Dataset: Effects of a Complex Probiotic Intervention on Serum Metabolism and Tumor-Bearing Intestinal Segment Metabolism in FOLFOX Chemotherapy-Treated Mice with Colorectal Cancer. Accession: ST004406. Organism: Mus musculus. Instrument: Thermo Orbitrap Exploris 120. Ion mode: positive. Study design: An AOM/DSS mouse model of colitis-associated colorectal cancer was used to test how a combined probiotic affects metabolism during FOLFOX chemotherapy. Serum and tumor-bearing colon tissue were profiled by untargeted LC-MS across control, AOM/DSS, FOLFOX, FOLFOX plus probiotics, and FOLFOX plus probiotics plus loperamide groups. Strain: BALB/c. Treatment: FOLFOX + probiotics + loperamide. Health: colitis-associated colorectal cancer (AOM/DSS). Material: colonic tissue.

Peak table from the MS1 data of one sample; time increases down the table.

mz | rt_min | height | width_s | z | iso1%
859.530 | 1.84 | 1.0e6 | 5 | 1 | 56
858.526 | 1.84 | 9.7e5 | 5 | - | -
127.098 | 1.84 | 9.4e5 | 11 | - | -
874.496 | 1.84 | 9.3e5 | 4 | - | -
745.586 | 1.84 | 9.2e5 | 3 | - | -
484.279 | 1.84 | 7.8e5 | 3 | - | -
554.254 | 1.84 | 7.8e5 | 5 | - | -
747.603 | 1.84 | 7.6e5 | 5 | 1 | 45
450.298 | 1.84 | 6.9e5 | 3 | - | -
599.503 | 1.84 | 6.2e5 | 4 | 1 | 41
897.487 | 1.84 | 5.5e5 | 3 | - | -
953.590 | 1.84 | 5.3e5 | 3 | 1 | 57
987.676 | 1.84 | 5.0e5 | 5 | - | -
500.252 | 1.84 | 4.9e5 | 3 | - | -
881.515 | 1.84 | 4.8e5 | 4 | - | -
92.950 | 1.84 | 4.8e5 | 3 | - | -
274.183 | 1.84 | 4.3e5 | 3 | - | -
276.199 | 1.84 | 3.8e5 | 3 | - | -
316.248 | 1.84 | 3.7e5 | 4 | - | -
81.045 | 1.84 | 3.1e5 | 34 | - | -
120.102 | 1.84 | 2.4e5 | 11 | - | -
592.469 | 1.85 | 2.9e6 | 3 | 1 | 38
840.574 | 1.85 | 2.4e6 | 4 | 1 | 53
808.512 | 1.85 | 2.3e6 | 3 | 1 | 49
875.587 | 1.85 | 1.7e6 | 2 | - | -
810.527 | 1.85 | 1.5e6 | 4 | 1 | 56
481.313 | 1.85 | 1.2e6 | 3 | - | -
850.499 | 1.85 | 9.0e5 | 3 | - | -
498.414 | 1.85 | 7.2e5 | 4 | - | -
564.400 | 1.85 | 7.0e5 | 3 | - | -
90.283 | 1.85 | 5.6e5 | 3 | - | -
382.259 | 1.85 | 4.2e5 | 4 | - | -
220.108 | 1.85 | 3.6e5 | 5 | - | -
315.108 | 1.85 | 3.3e5 | 4 | - | -
822.526 | 1.85 | 3.2e5 | 3 | - | -
961.661 | 1.86 | 3.0e6 | 3 | 1 | 54
566.453 | 1.86 | 2.7e6 | 4 | 1 | 34
153.040 | 1.86 | 2.7e6 | 3 | - | -
717.554 | 1.86 | 2.2e6 | 4 | 1 | 39
784.512 | 1.86 | 1.5e6 | 3 | 1 | 52
479.089 | 1.86 | 1.5e6 | 3 | - | -
436.283 | 1.86 | 1.4e6 | 3 | - | -
424.282 | 1.86 | 1.3e6 | 3 | - | -
786.529 | 1.86 | 1.1e6 | 3 | - | -
70.125 | 1.86 | 9.4e5 | 3 | - | -
175.022 | 1.86 | 8.2e5 | 4 | - | -
883.529 | 1.86 | 6.5e5 | 3 | 1 | 59
861.545 | 1.86 | 5.8e5 | 3 | 1 | 67
88.050 | 1.86 | 4.1e5 | 26 | - | -
212.978 | 1.86 | 2.6e5 | 3 | - | -
219.076 | 1.86 | 2.5e5 | 7 | - | -
492.367 | 1.87 | 2.6e6 | 4 | 1 | 32
852.558 | 1.87 | 2.6e6 | 3 | - | -
472.399 | 1.87 | 2.3e6 | 4 | 1 | 26
564.439 | 1.87 | 2.3e6 | 4 | 1 | 33
602.351 | 1.87 | 9.8e5 | 5 | 1 | 39
409.199 | 1.87 | 8.1e5 | 7 | - | -
1071.733 | 1.87 | 7.1e5 | 3 | - | -
534.353 | 1.87 | 7.0e5 | 3 | - | -
524.054 | 1.87 | 6.7e5 | 4 | - | -
349.690 | 1.87 | 6.2e5 | 3 | - | -
131.217 | 1.87 | 4.3e5 | 3 | - | -
490.351 | 1.89 | 1.9e6 | 5 | 1 | 34
535.354 | 1.89 | 1.7e6 | 2 | 2 | 68
131.094 | 1.89 | 9.4e5 | 5 | - | -
335.221 | 1.89 | 6.3e5 | 7 | - | -
410.266 | 1.89 | 6.0e5 | 3 | - | -
606.364 | 1.89 | 5.6e5 | 4 | - | -
263.096 | 1.89 | 2.8e5 | 12 | - | -
1043.699 | 1.90 | 1.6e6 | 3 | 1 | 91
532.336 | 1.90 | 7.9e5 | 4 | - | -
547.159 | 1.90 | 7.0e5 | 5 | - | -
388.270 | 1.90 | 3.3e5 | 5 | - | -
1017.685 | 1.91 | 2.5e6 | 4 | 1 | 63
138.043 | 1.91 | 1.8e6 | 6 | - | -
536.408 | 1.91 | 1.4e6 | 3 | - | -
237.123 | 1.91 | 1.0e6 | 4 | - | -
342.177 | 1.91 | 8.8e5 | 3 | - | -
1006.691 | 1.91 | 8.8e5 | 3 | - | -
327.141 | 1.91 | 7.7e5 | 8 | - | -
548.313 | 1.91 | 7.6e5 | 3 | - | -
462.320 | 1.91 | 7.1e5 | 3 | - | -
294.071 | 1.92 | 2.7e6 | 9 | 1 | 15
786.403 | 1.92 | 1.6e6 | 3 | 1 | 58
558.296 | 1.92 | 1.4e6 | 4 | - | -
1015.669 | 1.92 | 1.4e6 | 3 | - | -
438.320 | 1.92 | 1.3e6 | 3 | - | -
314.232 | 1.92 | 9.0e5 | 5 | - | -
507.324 | 1.92 | 8.3e5 | 3 | - | -
302.233 | 1.92 | 5.4e5 | 3 | - | -
341.305 | 1.92 | 3.9e5 | 3 | - | -
156.126 | 1.92 | 3.6e5 | 22 | - | -
390.162 | 1.92 | 2.4e5 | 7 | - | -
764.421 | 1.93 | 1.9e6 | 3 | 1 | 32
506.324 | 1.93 | 1.5e6 | 4 | - | -
124.086 | 1.93 | 1.2e6 | 4 | - | -
989.653 | 1.93 | 1.1e6 | 3 | - | -
650.461 | 1.93 | 9.9e5 | 5 | - | -
574.316 | 1.93 | 9.8e5 | 4 | 1 | 35
532.374 | 1.93 | 8.0e5 | 4 | - | -
